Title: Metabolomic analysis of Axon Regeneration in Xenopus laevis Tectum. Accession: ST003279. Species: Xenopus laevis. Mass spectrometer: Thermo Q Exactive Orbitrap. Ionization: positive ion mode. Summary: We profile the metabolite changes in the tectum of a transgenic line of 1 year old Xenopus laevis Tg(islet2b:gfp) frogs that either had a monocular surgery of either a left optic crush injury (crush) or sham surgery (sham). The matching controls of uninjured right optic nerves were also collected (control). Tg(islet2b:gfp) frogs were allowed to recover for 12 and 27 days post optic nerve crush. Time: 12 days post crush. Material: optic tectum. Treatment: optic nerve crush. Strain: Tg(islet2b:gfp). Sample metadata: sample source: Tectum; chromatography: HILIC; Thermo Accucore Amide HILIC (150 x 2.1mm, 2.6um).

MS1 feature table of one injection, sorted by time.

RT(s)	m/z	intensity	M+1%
834	106.0458	4.6e5	-
834	150.1274	4.6e5	-
834	371.0912	4.4e5	-
834	342.3357	4.4e5	-
834	625.3909	4.3e5	-
834	97.0763	4.2e5	-
834	160.1329	4.2e5	-
834	685.3905	4.1e5	-
834	532.3829	4.1e5	23
834	94.0654	4.0e5	-
834	182.1900	4.0e5	-
834	509.2862	4.0e5	32
834	114.1278	4.0e5	-
834	121.0162	4.0e5	-
834	331.2081	3.9e5	-
834	141.1383	3.9e5	-
834	270.2784	3.8e5	-
834	308.2422	3.8e5	-
834	537.3384	3.8e5	39
834	193.1331	3.8e5	-
834	101.1076	3.8e5	-
834	280.2991	3.7e5	-
834	664.4611	3.6e5	34
834	581.3646	3.6e5	-
834	314.3044	3.5e5	-
834	393.2083	3.5e5	-
834	226.9508	3.5e5	-
834	302.2834	3.5e5	-
834	122.0964	3.5e5	-
834	336.2735	3.4e5	-
834	108.0809	3.4e5	-
834	344.2271	3.3e5	-
834	497.2345	3.2e5	-
834	300.2008	3.2e5	-
834	348.3251	3.1e5	-
834	729.4167	3.1e5	-
834	202.1797	3.0e5	-
834	708.4876	3.0e5	-
834	388.2530	2.9e5	-
834	326.3772	2.9e5	-
834	488.3568	2.9e5	-
834	254.2835	2.9e5	-
834	277.1041	2.8e5	-
834	120.0807	2.7e5	-
834	432.2790	2.7e5	-
834	495.0891	2.7e5	-
834	129.1384	2.7e5	-
834	127.1228	2.6e5	-
834	250.2007	2.6e5	-
834	158.1536	2.6e5	-
834	115.1230	2.5e5	-
834	391.1923	2.5e5	-
834	449.2861	2.3e5	-
834	541.2607	2.3e5	-
834	156.0417	2.3e5	-
834	228.2681	2.3e5	-
834	212.1487	2.3e5	-
834	222.1694	2.2e5	-
834	116.1434	2.2e5	-
834	221.1854	2.2e5	-
834	342.1008	2.2e5	-
834	144.1381	2.1e5	-
834	270.3146	2.1e5	-
834	186.1847	2.1e5	-
834	81.9883	2.1e5	-
834	136.1118	2.1e5	-
834	108.0576	2.1e5	-
834	169.1695	2.1e5	-
834	251.1846	2.1e5	-
834	157.1696	2.1e5	-
834	328.2319	2.1e5	-
834	328.3201	2.0e5	-
834	773.4433	2.0e5	-
834	389.1766	2.0e5	-
834	90.0917	2.0e5	-
834	188.1640	2.0e5	-
834	233.0780	1.9e5	-
834	155.1539	1.9e5	-
834	294.2785	1.9e5	-
834	289.1403	1.9e5	-
834	193.1808	1.8e5	-
834	405.0524	1.8e5	-
834	380.2127	1.8e5	-
834	140.0679	1.8e5	-
834	106.0653	1.8e5	-
834	368.4241	1.7e5	-
834	200.2003	1.7e5	-
834	126.1276	1.7e5	-
834	183.1619	1.7e5	-
834	174.1485	1.7e5	-
834	476.3054	1.6e5	-
834	135.0147	1.6e5	-
834	425.2860	1.6e5	-
834	128.1433	1.6e5	-
834	233.2005	1.6e5	-
834	340.3200	1.6e5	-
834	472.3621	1.6e5	-
834	320.2938	1.5e5	-
834	356.3149	1.5e5	-
834	301.0744	1.5e5	-
834	243.1828	1.5e5	-
834	350.1657	1.4e5	-
834	268.2110	1.4e5	-
834	444.3307	1.4e5	-
834	382.1918	1.4e5	-
834	173.0781	1.4e5	-
834	172.1692	1.3e5	-
834	176.1430	1.2e5	-
834	85.0764	1.2e5	-
834	752.5128	1.2e5	-
834	106.0864	1.2e5	-
834	511.0838	1.2e5	-
834	285.3272	1.2e5	-
834	278.2319	1.1e5	-
834	358.3458	1.1e5	-
834	271.1508	1.1e5	-
834	214.2160	1.1e5	-
834	207.2062	1.1e5	-
834	162.1273	1.1e5	-
834	124.0756	1.0e5	-
834	196.1440	9.4e4	-
838	115.1230	1.2e5	-
839	125.1072	1.4e6	-
839	305.1562	1.3e6	15
839	116.1070	1.3e6	-
839	95.0607	1.3e6	-
839	324.1502	1.3e6	22
839	261.1302	1.3e6	-
839	313.1976	1.2e6	17
839	103.0950	1.1e6	6
839	360.3614	1.1e6	27
839	277.1134	9.9e5	-
839	155.1441	8.5e5	-
839	296.2939	8.0e5	21
839	139.1227	7.7e5	-
839	144.9818	7.7e5	-
839	349.1824	7.4e5	-
839	130.1589	7.3e5	-
839	597.3385	7.3e5	-
839	641.3646	6.6e5	25
839	365.1563	6.5e5	-
839	331.2082	6.4e5	-
839	346.3094	6.0e5	26
839	409.1824	6.0e5	-
839	553.3122	5.9e5	30
839	196.2056	5.8e5	4
839	105.1042	5.7e5	-
839	119.1179	5.6e5	-
839	337.1454	5.6e5	-
839	493.3123	5.5e5	24
839	153.1383	5.5e5	-
839	123.0790	5.2e5	-
839	106.0458	5.0e5	-
839	97.0763	5.0e5	-
839	576.4092	5.0e5	-
839	226.9509	5.0e5	-
839	453.2085	5.0e5	-
839	89.1158	5.0e5	-
839	685.3906	4.9e5	37
839	393.2084	4.6e5	-
839	537.3384	4.4e5	-
839	255.1560	4.4e5	14
839	330.3146	4.4e5	-
839	532.3830	4.3e5	25
839	321.1302	4.3e5	-
839	150.1274	4.2e5	-
839	581.3646	4.2e5	27
839	279.0832	4.2e5	-
839	270.2784	4.1e5	-
839	371.0913	4.1e5	-
839	342.3357	4.0e5	-
839	114.1278	3.8e5	-
839	620.4352	3.8e5	35
839	141.1383	3.8e5	-
839	664.4612	3.8e5	30
839	312.2888	3.8e5	-
839	182.1900	3.7e5	-
839	497.2345	3.6e5	-
839	101.1076	3.6e5	-
839	202.1797	3.6e5	-
839	437.2346	3.6e5	-
839	344.2269	3.4e5	-
839	215.1249	3.3e5	-
839	280.2992	3.3e5	-
839	318.2913	3.3e5	-
839	205.1906	3.2e5	-
839	308.2423	3.2e5	-
839	94.0655	3.2e5	-
839	122.0964	3.2e5	-
839	300.2009	3.1e5	-
839	318.2783	3.1e5	-
839	302.2834	3.1e5	-
839	108.0809	3.0e5	-
839	240.1799	3.0e5	-
839	729.4167	2.9e5	40
839	146.9800	2.8e5	-
839	348.3252	2.8e5	-
839	160.1329	2.8e5	-
839	625.3907	2.8e5	-
839	136.1119	2.7e5	-
839	388.2531	2.7e5	-
839	708.4876	2.6e5	-
839	449.2862	2.6e5	-
839	193.1331	2.6e5	-
839	277.1043	2.6e5	-
839	509.2863	2.5e5	32
839	387.0861	2.5e5	-
839	254.2835	2.5e5	-
839	106.0864	2.4e5	-
839	314.3043	2.4e5	-
839	116.1434	2.4e5	-
839	336.2734	2.3e5	-
839	488.3565	2.3e5	-
839	158.1536	2.2e5	-
839	432.2792	2.2e5	-
839	296.2423	2.2e5	-
839	226.0115	2.2e5	-
839	169.1695	2.2e5	-
839	75.0940	2.1e5	-
839	541.2608	2.1e5	35
839	242.9248	2.0e5	-
839	127.1229	2.0e5	-
839	129.1385	2.0e5	-
839	669.4167	2.0e5	-
839	172.1692	1.9e5	-
839	233.2007	1.8e5	-
839	155.1539	1.8e5	-
839	481.2607	1.8e5	-
839	228.2680	1.8e5	-
839	148.1329	1.8e5	-
839	294.9382	1.8e5	-
839	326.3773	1.8e5	-
839	320.2939	1.8e5	-
839	271.1508	1.8e5	-
839	212.1488	1.7e5	-
839	374.3407	1.7e5	-
839	128.1432	1.7e5	-
839	193.1808	1.7e5	-
839	222.1694	1.7e5	-
839	328.2320	1.7e5	-
839	773.4424	1.7e5	-
839	495.0891	1.7e5	-
839	188.1641	1.6e5	-
839	126.1276	1.6e5	-
839	389.1766	1.6e5	-
839	272.2940	1.6e5	-
839	117.1023	1.6e5	-
839	81.9883	1.6e5	-
839	713.4428	1.6e5	-
839	90.0917	1.5e5	-
839	465.2602	1.4e5	-
839	174.1486	1.4e5	-
839	294.2783	1.4e5	-
839	405.0523	1.4e5	-
839	389.2498	1.4e5	-
839	242.2472	1.4e5	-
839	289.1403	1.3e5	-
839	158.9637	1.3e5	-
839	472.3621	1.3e5	-
839	143.1177	1.3e5	-
839	120.0808	1.3e5	-
839	184.1117	1.3e5	-
839	405.2600	1.3e5	-
839	186.1848	1.3e5	-
839	233.0781	1.3e5	-
839	250.2006	1.3e5	-
839	476.3053	1.3e5	-
839	391.1922	1.2e5	-
839	752.5131	1.2e5	-
839	520.3315	1.2e5	-
839	425.2859	1.2e5	-
839	268.2111	1.1e5	-
839	178.1587	1.1e5	-
839	251.1847	1.1e5	-
839	200.2004	1.0e5	-
839	169.1331	1.0e5	-
839	214.2160	1.0e5	-
839	148.9931	9.7e4	-
839	210.1331	9.7e4	-
839	312.3616	9.5e4	-
839	157.1697	9.3e4	-
839	97.0400	9.3e4	-
841	83.0608	9.2e5	-
842	87.7061	3.6e5	-
842	87.7072	2.0e5	-
842	87.7033	2.0e5	-
842	87.7049	1.7e5	-
842	789.3478	1.5e5	-
842	87.7043	1.4e5	-
842	87.7025	1.2e5	-
845	105.0424	1.0e6	-
845	88.1124	6.2e5	-
845	83.0608	3.5e5	-
853	83.0608	6.3e5	-
853	332.3300	5.1e5	24
853	79.9901	4.8e5	-
853	352.1812	4.7e5	-
853	146.1171	4.1e5	-
853	273.1663	3.5e5	-
853	304.2988	3.0e5	31
853	282.3146	3.0e5	-
853	279.0924	2.9e5	-
853	118.1226	2.2e5	-
853	256.2990	2.1e5	-
853	132.1017	2.0e5	-
853	263.0880	2.0e5	-
853	353.1441	1.9e5	-
853	300.3251	1.8e5	-
853	305.1560	1.7e5	-
853	261.1300	1.7e5	-
853	125.1072	1.5e5	-
853	360.3611	1.5e5	-
853	217.1040	1.3e5	-
853	116.1070	1.2e5	-
853	296.2938	1.1e5	-
853	87.0920	9.9e4	-
853	95.0606	9.8e4	-
857	118.1226	1.2e6	-
857	132.1017	1.2e6	6
857	324.1502	1.2e6	21
857	263.0882	1.2e6	-
857	353.1444	1.1e6	18
857	256.2991	1.1e6	-
857	300.3253	1.0e6	18
857	167.1539	9.7e5	8
857	125.1072	9.6e5	-
857	305.1562	9.5e5	-
857	217.1041	9.5e5	8
857	75.1003	8.2e5	-
857	87.1002	8.2e5	-
857	261.1301	8.2e5	-
857	360.3613	8.2e5	31
857	116.1070	7.8e5	-
857	313.1976	7.2e5	-
857	144.9818	6.2e5	-
857	155.1441	6.1e5	-
857	296.2940	5.8e5	-
857	337.1454	5.6e5	-
857	130.1588	5.6e5	-
857	277.1133	5.4e5	-
857	139.1227	5.2e5	-
857	103.0949	5.0e5	-
857	641.3644	4.6e5	36
857	215.1249	4.4e5	-
857	597.3383	4.4e5	-
857	205.1906	4.2e5	-
857	346.3094	4.2e5	-
857	100.1123	4.1e5	-
857	119.1179	4.1e5	-
857	349.1823	4.0e5	-
857	255.1559	3.9e5	-
857	576.4090	3.9e5	29
857	409.1823	3.8e5	-
857	95.0607	3.6e5	-
857	97.0763	3.6e5	-
857	196.2055	3.5e5	-
857	153.1383	3.5e5	-
857	312.2887	3.5e5	-
857	685.3907	3.4e5	-
857	141.1383	3.4e5	-
857	365.1563	3.4e5	-
857	553.3120	3.4e5	-
857	493.3122	3.3e5	-
857	393.2084	3.1e5	-
857	620.4350	3.1e5	31
857	280.2991	3.0e5	-
857	371.0912	3.0e5	-
857	240.1799	3.0e5	-
857	123.0790	3.0e5	-
857	146.9800	3.0e5	-
857	114.1278	2.9e5	-
857	342.3357	2.8e5	-
857	321.1301	2.8e5	-
857	532.3832	2.7e5	-
857	537.3384	2.7e5	-
857	331.2082	2.6e5	-
857	453.2084	2.6e5	-
857	300.2009	2.6e5	-
857	296.2424	2.6e5	-
857	581.3645	2.6e5	-
857	127.1229	2.5e5	-
857	81.0452	2.5e5	-
857	202.1796	2.5e5	-
857	106.0458	2.4e5	-
857	182.1899	2.3e5	-
857	388.2529	2.3e5	-
857	509.2863	2.3e5	-
857	344.2268	2.3e5	-
857	118.0862	2.3e5	-
857	318.2783	2.3e5	-
857	389.1766	2.2e5	-
857	318.2914	2.2e5	-
857	193.1332	2.2e5	-
857	308.2422	2.2e5	-
857	625.3906	2.1e5	-
857	664.4614	2.1e5	-
857	336.2733	2.1e5	-
857	277.1042	2.0e5	-
857	270.2783	2.0e5	-
857	330.3145	1.9e5	-
